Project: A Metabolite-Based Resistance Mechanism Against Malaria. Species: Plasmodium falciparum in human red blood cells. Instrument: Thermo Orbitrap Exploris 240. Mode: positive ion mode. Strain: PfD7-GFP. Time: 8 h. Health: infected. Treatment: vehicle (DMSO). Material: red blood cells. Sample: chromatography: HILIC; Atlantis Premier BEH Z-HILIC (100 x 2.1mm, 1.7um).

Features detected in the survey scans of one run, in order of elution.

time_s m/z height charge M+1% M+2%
734 757.3507 9.7e4 - - -
734 799.4209 9.4e4 - - -
735 890.4695 1.3e5 - - -
735 893.2344 1.2e5 - - -
735 799.3165 1.2e5 - - -
735 574.0939 1.1e5 - - -
735 73.9021 9.9e4 - - -
735 857.5675 8.1e4 - - -
736 843.6111 9.0e4 - - -
736 846.8298 8.2e4 - - -
736 172.0715 7.7e4 - - -
736 797.0525 3.3e5 - - -
736 657.3725 2.1e5 1 31 -
736 383.1491 1.8e5 - - -
736 799.1574 1.1e5 - - -
736 889.7626 1.0e5 - - -
736 843.7775 9.6e4 - - -
736 251.1850 8.3e4 - - -
736 301.1518 8.2e4 - - -
736 794.8402 8.0e4 - - -
737 841.4444 5.3e5 - - -
737 797.1062 3.0e5 - - -
737 292.0577 2.2e5 - - -
737 375.1981 1.8e5 - - -
737 757.1509 1.6e5 - - -
737 799.1037 1.2e5 - - -
737 838.9409 1.0e5 - - -
737 890.4102 1.0e5 - - -
737 147.0762 8.8e4 - - -
737 757.5019 8.5e4 - - -
737 840.3878 7.2e4 - - -
738 184.0730 4.9e5 - - -
738 73.9025 3.5e5 - - -
738 335.0634 3.2e5 - - -
738 228.1955 2.4e5 1 18 -
738 796.9475 2.3e5 - - -
738 170.1173 1.9e5 - - -
738 702.0721 1.5e5 1 27 -
738 841.0554 1.5e5 - - -
738 188.1278 1.5e5 - - -
